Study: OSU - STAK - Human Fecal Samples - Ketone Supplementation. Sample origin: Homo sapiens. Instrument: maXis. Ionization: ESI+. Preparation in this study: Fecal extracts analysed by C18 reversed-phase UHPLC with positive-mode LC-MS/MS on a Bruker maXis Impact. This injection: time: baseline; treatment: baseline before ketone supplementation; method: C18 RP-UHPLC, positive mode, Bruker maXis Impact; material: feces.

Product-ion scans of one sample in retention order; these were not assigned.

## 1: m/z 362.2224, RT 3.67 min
289.119 : 472
180.101 : 976
177.111 : 1508
146.093 : 574
133.086 : 3625
124.081 : 754
105.034 : 1332
102.068 : 2227
97.068 : 447
89.061 : 10000
87.046 : 560
80.056 : 1074
73.031 : 4307
58.047 : 1018

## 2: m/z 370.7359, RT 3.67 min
195.086 : 842
180.101 : 734
177.111 : 2030
166.085 : 608
134.089 : 482
133.085 : 6523
124.081 : 679
103.040 : 756
102.067 : 1737
89.061 : 10000
87.046 : 1098
80.056 : 1611
73.030 : 1606
58.047 : 616

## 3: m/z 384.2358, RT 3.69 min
195.083 : 382
181.105 : 1023
180.102 : 5234
177.112 : 1642
134.091 : 442
133.086 : 7666
124.081 : 2184
102.069 : 1436
90.064 : 522
89.061 : 10000
87.046 : 1315
80.057 : 1008
73.031 : 4534
58.045 : 554

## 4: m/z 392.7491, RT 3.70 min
391.196 : 368
180.101 : 695
177.111 : 2522
146.092 : 614
134.088 : 470
133.086 : 7690
124.081 : 1259
102.070 : 1642
90.065 : 365
89.061 : 10000
87.045 : 852
86.099 : 332
80.057 : 928
73.031 : 1272

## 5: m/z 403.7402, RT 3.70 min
381.195 : 871
277.096 : 1078
233.067 : 645
221.138 : 1111
207.052 : 776
196.085 : 864
177.112 : 4248
144.077 : 1608
133.086 : 9263
124.080 : 674
102.068 : 1041
89.061 : 10000
87.046 : 1026
73.031 : 1099

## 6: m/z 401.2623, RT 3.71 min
381.196 : 865
277.094 : 670
233.068 : 749
221.136 : 876
218.097 : 639
177.111 : 3413
144.077 : 1204
133.086 : 10000
124.081 : 1063
102.069 : 1064
89.061 : 7539
87.046 : 557
80.056 : 690
73.031 : 726

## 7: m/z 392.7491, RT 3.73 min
391.203 : 682
180.103 : 1533
177.111 : 2426
149.024 : 787
146.094 : 604
133.086 : 6060
124.080 : 1057
120.082 : 1305
102.068 : 1890
97.064 : 641
89.061 : 10000
86.098 : 632
80.056 : 1625
73.031 : 1780

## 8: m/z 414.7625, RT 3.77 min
293.151 : 553
221.140 : 650
220.130 : 935
177.112 : 2888
166.085 : 515
155.098 : 517
134.090 : 921
133.086 : 7002
124.080 : 1344
102.069 : 1724
89.061 : 10000
87.045 : 853
80.056 : 486
73.031 : 1752

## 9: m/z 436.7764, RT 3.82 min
195.087 : 813
180.102 : 1488
177.111 : 2637
166.087 : 1068
155.097 : 1237
134.090 : 731
133.086 : 10000
131.069 : 1116
102.070 : 1406
89.061 : 8535
87.046 : 2380
80.057 : 1229
73.031 : 884
58.047 : 880

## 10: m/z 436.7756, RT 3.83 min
315.130 : 1221
311.138 : 1307
311.102 : 1154
224.072 : 1188
195.089 : 2866
180.101 : 3039
177.111 : 3465
166.086 : 989
133.085 : 6941
124.080 : 1035
120.079 : 816
102.069 : 2197
89.061 : 10000
73.031 : 2370

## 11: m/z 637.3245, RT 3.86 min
637.324 : 3909
513.243 : 444
512.241 : 1423
470.261 : 611
469.256 : 2085
345.175 : 2102
344.172 : 10000
343.165 : 4006

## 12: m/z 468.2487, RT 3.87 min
468.250 : 1243
345.176 : 2286
344.172 : 10000
343.165 : 1545
285.159 : 416
271.142 : 334

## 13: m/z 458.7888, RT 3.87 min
185.163 : 1017
181.107 : 847
180.100 : 6030
177.112 : 4238
155.098 : 1356
144.076 : 1440
133.086 : 8774
124.080 : 1577
102.068 : 2471
89.061 : 10000
87.046 : 1284
86.099 : 1134
80.057 : 1552
73.031 : 873

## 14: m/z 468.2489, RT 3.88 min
468.249 : 1013
346.179 : 326
345.175 : 1942
344.172 : 10000
343.164 : 1595
285.158 : 431
271.144 : 408

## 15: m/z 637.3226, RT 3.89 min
637.324 : 4722
635.308 : 457
634.343 : 1103
633.840 : 1479
512.240 : 1270
511.228 : 427
510.226 : 573
470.261 : 671
469.256 : 2339
345.175 : 1908
344.173 : 10000
343.165 : 4807
180.100 : 518
133.085 : 503

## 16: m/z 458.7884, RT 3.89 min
415.309 : 2225
414.302 : 10000
334.139 : 788
331.142 : 824
213.157 : 853
185.162 : 999
181.104 : 1846
180.102 : 7433
177.108 : 1160
168.103 : 1145
133.084 : 1400
124.079 : 1583
102.069 : 788
89.062 : 2509

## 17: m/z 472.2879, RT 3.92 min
470.264 : 5059
347.186 : 325
346.183 : 2646
345.180 : 10000
344.171 : 1035
285.158 : 616
272.149 : 426
182.092 : 752
180.101 : 620
166.086 : 1523
152.069 : 351
133.086 : 380
126.091 : 781
89.061 : 365

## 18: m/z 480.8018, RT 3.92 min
359.194 : 3267
303.170 : 1683
265.107 : 1396
195.087 : 5755
180.102 : 6060
177.114 : 4431
168.101 : 1670
166.082 : 2129
162.091 : 1497
133.086 : 8376
124.082 : 1841
102.068 : 3669
89.061 : 10000
80.057 : 1655

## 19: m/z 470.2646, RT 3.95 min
470.265 : 6860
346.183 : 1866
345.180 : 10000
344.173 : 2029
285.159 : 394
180.102 : 530
166.086 : 816
126.091 : 413

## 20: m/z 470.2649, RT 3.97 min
470.265 : 4958
346.183 : 2202
345.180 : 10000
344.172 : 775
285.159 : 405
180.101 : 494
166.085 : 799
126.092 : 578

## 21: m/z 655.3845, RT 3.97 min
481.263 : 1121
437.234 : 900
393.207 : 914
343.167 : 909
331.173 : 1089
305.153 : 854
303.171 : 1093
180.101 : 3008
177.111 : 3950
155.067 : 1006
137.058 : 1392
133.085 : 10000
89.061 : 6943
87.045 : 1162

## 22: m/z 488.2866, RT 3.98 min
488.288 : 1947
475.358 : 498
474.358 : 6128
345.144 : 954
197.110 : 1136
196.107 : 10000
185.165 : 350
180.100 : 925
178.097 : 2605
168.102 : 431
128.070 : 992
120.081 : 844
110.073 : 379
86.098 : 363

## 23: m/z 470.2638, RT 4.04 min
470.264 : 6768
468.306 : 1465
391.292 : 804
346.184 : 2832
345.179 : 10000
344.173 : 2783
343.166 : 1086
303.167 : 1093
286.164 : 673
180.102 : 1729
166.083 : 1018
156.077 : 838
126.093 : 706
110.071 : 1360

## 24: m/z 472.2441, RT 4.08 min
470.264 : 678
348.161 : 441
347.158 : 1766
345.179 : 1096
345.145 : 360
304.173 : 497
303.169 : 1803
181.105 : 1422
180.101 : 10000
168.064 : 949
124.076 : 515

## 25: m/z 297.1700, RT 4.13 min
286.163 : 1699
285.159 : 10000
283.143 : 1478
271.141 : 2047
270.134 : 2139
225.137 : 1837
212.130 : 2201
211.122 : 3264
164.071 : 3462
136.077 : 1510
126.091 : 1691
124.076 : 1782
110.061 : 1702
83.087 : 1794

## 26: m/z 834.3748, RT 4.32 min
531.201 : 429
530.194 : 1658
306.189 : 324
305.185 : 1114
181.104 : 1176
180.101 : 10000

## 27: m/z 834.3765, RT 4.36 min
531.195 : 344
530.197 : 1729
503.262 : 609
306.188 : 388
305.186 : 1199
303.172 : 585
181.104 : 1129
180.101 : 10000

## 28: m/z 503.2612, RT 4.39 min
503.259 : 10000
501.246 : 2198
485.259 : 516
381.166 : 444
359.115 : 420
343.156 : 670
330.187 : 704
329.181 : 1832
195.084 : 468
181.103 : 405
180.101 : 2458
166.083 : 690
84.081 : 424
80.058 : 501

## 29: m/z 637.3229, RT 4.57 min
512.241 : 578
468.248 : 1276
348.163 : 756
347.160 : 5063
344.170 : 1938
343.161 : 1559
337.109 : 405
304.171 : 1174
303.170 : 5532
301.155 : 466
181.105 : 1284
180.101 : 10000
168.062 : 506
124.077 : 441

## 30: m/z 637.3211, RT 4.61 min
635.336 : 487
512.242 : 491
468.250 : 1013
347.158 : 3840
345.143 : 795
344.173 : 1183
343.167 : 1921
332.161 : 603
331.163 : 2473
304.175 : 856
303.170 : 4121
202.087 : 501
181.104 : 1346
180.102 : 10000
